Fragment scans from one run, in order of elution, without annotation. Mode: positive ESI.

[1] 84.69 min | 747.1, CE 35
253.6 25
319.5 24
323.5 20
367.1 31
419.5 20
479.1 30
480.1 26
584.5 28
613.9 32
632.7 22
701.4 50
710.1 25
728.4 100
729.7 37

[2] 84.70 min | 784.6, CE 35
365.6 57
502.6 36
506.5 100
516.5 42
522.4 45
548.9 52
551.7 50
587.2 91
618.7 50
662.5 49
670.8 45
677.7 32
725.9 34
759.9 42

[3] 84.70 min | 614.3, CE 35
183.3 54
253.3 63
281.1 98
411.3 77
482.5 76
539.4 63
540.4 69
567.4 69
579.1 58
582.1 61
595.6 91
596.5 100
597.3 61
600.4 54

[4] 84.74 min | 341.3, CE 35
109.0 2
247.2 2
249.2 2
307.2 9
325.2 100

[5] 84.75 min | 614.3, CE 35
280.2 35
336.5 34
429.5 26
439.4 30
533.1 32
556.8 26
561.0 44
568.1 44
578.3 45
579.3 36
582.3 33
583.3 36
586.7 29
595.8 100

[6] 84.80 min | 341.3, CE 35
108.9 2
123.0 2
247.2 2
297.2 2
307.2 6
325.2 100

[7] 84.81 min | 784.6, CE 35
282.2 37
335.3 41
428.3 33
501.4 35
504.3 87
542.7 39
569.2 42
650.5 34
696.2 51
738.7 47
741.2 43
748.3 32
754.5 31
766.8 100

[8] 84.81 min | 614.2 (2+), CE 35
263.3 25
297.2 18
309.0 19
367.1 18
391.2 46
415.4 20
503.4 27
507.2 20
567.8 28
575.0 33
591.6 19
595.0 29
595.6 31
596.9 100

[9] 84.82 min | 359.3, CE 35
132.8 3
183.1 4
187.0 3
233.3 4
247.2 5
251.2 10
265.4 11
270.9 6
285.0 3
287.3 3
300.1 3
314.2 3
323.2 4
341.2 100

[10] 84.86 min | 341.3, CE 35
247.3 4
301.2 2
307.4 7
325.2 100
334.5 3

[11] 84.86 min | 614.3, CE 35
277.3 18
311.4 23
396.6 29
510.9 23
534.9 21
550.5 23
561.3 20
567.3 24
578.7 35
579.5 28
592.8 23
595.5 28
596.3 100
597.3 60

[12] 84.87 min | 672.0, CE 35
295.1 46
315.2 46
319.3 64
406.3 52
437.3 94
525.1 65
539.3 46
541.2 63
557.8 73
583.5 66
587.3 45
625.7 100
653.5 52
654.6 83

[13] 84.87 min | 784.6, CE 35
308.1 22
363.4 18
422.9 14
451.5 21
495.2 16
497.4 16
520.9 15
545.2 28
647.7 29
709.3 37
729.1 16
741.3 20
742.5 18
766.4 100

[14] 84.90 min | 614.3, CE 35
210.9 28
328.0 25
400.1 17
509.2 33
510.6 19
540.2 29
559.0 20
568.8 42
569.6 51
572.3 28
577.9 62
595.5 42
596.3 41
597.3 100

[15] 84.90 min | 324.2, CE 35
212.1 3
268.1 100

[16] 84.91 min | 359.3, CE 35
122.9 3
135.1 2
247.2 3
251.3 12
265.3 10
285.2 4
313.1 3
321.6 2
323.4 7
341.2 100
342.3 4
350.2 4

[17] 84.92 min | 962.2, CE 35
351.2 36
383.2 37
403.3 56
447.7 37
660.8 37
687.3 44
709.5 52
737.7 23
757.6 29
775.6 47
900.5 30
918.8 33
943.6 100
944.9 43

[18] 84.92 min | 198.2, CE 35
68.8 58
78.9 27
80.9 48
83.0 100
93.0 38
94.8 53
96.9 100
100.1 33
106.9 63
110.9 40
114.0 33
121.0 59
125.0 26
180.1 33

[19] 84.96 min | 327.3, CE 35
97.0 2
129.1 2
130.0 4
143.0 2
156.0 2
214.1 5
228.1 3
249.3 2
250.2 8
282.1 10
292.3 4
297.2 2
310.2 100
311.1 3

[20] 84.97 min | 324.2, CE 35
212.0 3
268.1 100

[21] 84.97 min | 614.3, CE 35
266.3 23
466.1 19
467.1 24
512.5 19
540.3 28
560.2 52
567.3 41
568.7 48
572.8 27
573.5 20
595.7 53
596.7 100
601.6 40
605.8 23

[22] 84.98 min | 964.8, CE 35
615.8 91
667.4 46
678.4 35
725.5 37
737.6 21
844.7 39
860.5 100
868.3 100
910.6 9
911.4 37

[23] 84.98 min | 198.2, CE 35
68.8 50
80.9 60
82.7 99
92.9 64
94.9 49
96.9 100
100.0 52
106.9 68
110.9 35
113.9 37
120.9 59
125.0 34
128.1 42
180.2 37

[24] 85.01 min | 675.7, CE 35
265.3 40
343.2 29
495.0 52
497.3 26
517.4 41
543.3 78
557.4 48
561.5 52
589.3 47
626.8 27
639.8 41
648.6 32
657.5 100
658.6 72

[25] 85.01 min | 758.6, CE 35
330.6 60
389.3 59
462.7 54
465.8 66
522.3 44
565.1 47
646.6 51
668.0 67
682.9 56
687.1 100
700.1 46
712.5 63
722.2 50
740.3 76

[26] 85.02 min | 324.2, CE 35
212.0 3
268.2 100

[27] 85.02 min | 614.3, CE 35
223.4 46
266.1 60
322.4 50
366.2 59
457.0 69
509.6 59
525.5 47
534.3 48
555.2 57
567.4 61
568.7 54
581.9 64
595.5 91
596.5 100

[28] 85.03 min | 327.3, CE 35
129.1 3
156.1 2
200.2 2
213.2 4
214.0 4
227.2 2
228.2 4
249.3 4
250.2 8
282.3 12
292.2 5
297.2 2
310.2 100
311.1 2

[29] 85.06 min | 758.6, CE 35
369.0 54
540.3 75
566.6 71
580.3 52
593.7 50
658.6 47
668.1 41
697.4 44
722.9 60
724.4 46
726.7 54
740.8 100
743.2 43
749.4 49

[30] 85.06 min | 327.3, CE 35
112.0 3
128.9 4
143.9 3
228.0 3
250.2 7
282.2 10
292.3 4
309.2 2
310.2 100
311.1 2

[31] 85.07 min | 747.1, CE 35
310.0 18
409.1 27
445.3 24
453.1 28
455.6 18
477.5 22
478.8 24
482.2 28
498.8 18
636.0 25
640.6 18
710.3 32
728.3 100
729.3 78

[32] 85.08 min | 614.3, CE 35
284.1 59
350.1 23
423.3 31
473.5 27
513.4 35
519.2 28
523.7 42
542.8 47
567.8 31
570.7 31
572.6 45
595.5 76
596.5 100
597.5 43

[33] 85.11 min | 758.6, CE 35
265.2 32
353.2 60
400.9 31
440.8 51
478.4 38
481.5 29
626.1 30
648.5 29
660.1 44
694.1 100
724.8 38
728.6 27
740.4 60
741.3 30

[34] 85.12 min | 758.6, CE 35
255.2 26
271.3 44
289.3 21
382.2 22
383.2 27
462.9 19
530.2 19
655.5 37
657.7 21
663.5 25
685.4 69
699.3 59
717.6 18
741.5 100

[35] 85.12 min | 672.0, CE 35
282.8 25
326.3 41
419.6 30
424.3 29
439.3 24
447.4 25
455.3 23
567.7 33
581.3 61
611.5 30
625.5 53
636.1 31
653.7 100
654.6 27

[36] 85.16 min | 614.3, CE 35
296.3 16
325.2 19
350.2 14
374.4 14
540.6 18
551.1 22
554.6 16
563.0 17
567.6 36
572.2 25
579.4 31
587.4 14
596.3 100
597.3 72

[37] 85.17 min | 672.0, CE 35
279.4 50
293.4 43
335.2 53
383.1 46
455.3 35
479.1 36
523.5 44
541.5 55
611.4 90
625.7 100
626.6 62
630.5 46
635.6 72
653.7 82

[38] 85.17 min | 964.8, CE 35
309.2 29
327.4 19
407.0 84
561.1 19
600.4 100
634.0 33
821.1 14
891.3 21

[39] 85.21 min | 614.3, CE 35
199.0 29
305.6 27
307.1 75
368.3 31
382.4 28
384.3 29
483.1 31
525.2 36
567.7 46
572.2 92
578.3 100
582.7 32
595.7 71
596.7 80

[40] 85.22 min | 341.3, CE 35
123.0 2
247.0 3
255.2 2
307.3 8
325.2 100

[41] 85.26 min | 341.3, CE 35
108.9 3
121.0 6
135.0 6
149.0 3
231.1 4
245.2 3
247.2 7
305.2 3
323.2 100

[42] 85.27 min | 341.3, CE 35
109.0 3
247.0 2
273.0 2
301.4 2
307.3 8
325.2 100

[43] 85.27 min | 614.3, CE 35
243.1 23
350.8 28
425.4 30
444.8 24
482.3 35
525.0 100
567.8 55
569.4 24
573.2 40
579.5 36
586.8 27
595.6 45
596.6 54
605.3 54

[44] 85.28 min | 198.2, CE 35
68.9 44
80.9 49
82.9 92
92.9 40
94.9 40
96.9 100
100.0 35
107.0 65
111.0 35
114.0 37
121.0 39
125.0 29
128.0 28
180.1 31

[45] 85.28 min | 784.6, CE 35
397.5 36
408.5 33
429.1 30
449.9 22
472.3 27
532.0 29
570.3 22
637.8 26
642.2 35
727.7 21
754.8 37
756.3 58
766.4 100
778.6 48

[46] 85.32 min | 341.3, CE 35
121.0 5
135.0 4
173.0 2
231.1 4
247.3 10
295.2 2
299.3 2
305.3 3
323.2 100

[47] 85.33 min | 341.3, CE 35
247.3 4
249.1 2
301.3 3
307.3 6
325.3 100

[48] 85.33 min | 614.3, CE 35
386.3 59
455.2 48
460.4 45
470.9 56
498.5 65
509.5 76
539.4 49
551.6 54
560.9 66
565.6 49
569.9 80
572.6 46
595.5 86
596.4 100

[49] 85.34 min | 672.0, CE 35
365.5 73
383.4 78
427.4 77
439.2 86
449.4 54
453.4 36
468.1 39
567.5 38
581.4 61
598.5 70
635.5 84
636.4 44
653.4 100
654.7 34

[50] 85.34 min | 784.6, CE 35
243.3 33
439.3 33
501.6 57
506.4 100
510.4 28
522.5 40
577.1 49
667.6 46
731.3 33
736.7 26
748.2 37
750.3 27
765.7 87
766.5 94

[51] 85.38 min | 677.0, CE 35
319.1 42
399.8 32
529.6 69
542.6 44
569.2 39
586.9 51
589.2 34
602.8 59
622.5 35
629.5 37
631.2 38
645.6 33
658.5 100
659.4 97

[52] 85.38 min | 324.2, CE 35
212.2 3
268.1 100
306.2 2

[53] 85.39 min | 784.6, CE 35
251.1 20
489.7 45
538.3 20
553.4 34
568.4 22
586.4 19
592.7 27
593.7 35
610.7 63
621.8 24
638.3 47
735.4 22
766.5 100
767.7 30

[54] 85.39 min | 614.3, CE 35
203.3 56
295.2 46
321.4 33
337.4 39
371.2 32
438.9 53
448.3 32
531.4 37
537.0 40
567.5 100
590.4 36
594.9 36
595.8 64
597.0 80

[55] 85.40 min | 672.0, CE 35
309.9 17
327.3 13
329.1 15
335.3 14
339.2 14
369.3 13
389.4 16
483.5 14
499.3 20
535.6 20
567.3 27
611.6 19
653.6 100
654.3 13

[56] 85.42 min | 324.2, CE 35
212.0 3
268.1 100

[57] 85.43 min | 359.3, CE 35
121.1 2
148.8 3
189.4 2
211.1 3
247.4 5
251.3 16
265.3 15
271.2 4
301.5 2
313.1 5
323.3 5
336.7 3
341.2 100
342.4 3

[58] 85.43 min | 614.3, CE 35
255.1 39
294.1 39
295.3 34
522.3 31
535.1 30
539.5 52
551.0 68
568.5 77
569.3 32
572.3 46
584.7 82
595.6 84
596.5 100
597.3 92

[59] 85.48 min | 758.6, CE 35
253.4 51
267.3 54
291.3 100
480.6 48
511.7 50
566.2 54
603.6 85
628.3 48
699.5 68
711.4 55
713.9 55
723.1 67
726.1 54
739.3 69

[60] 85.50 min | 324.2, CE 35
212.2 3
268.1 100

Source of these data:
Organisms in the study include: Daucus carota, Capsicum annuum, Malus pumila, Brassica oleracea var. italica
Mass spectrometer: LTQ-FT (Thermo Fisher Scientific)
Sample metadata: isolate: KDRI2022_SE62_KP007; organism: Vitis sp.; tissue: flesh of fruit
Title: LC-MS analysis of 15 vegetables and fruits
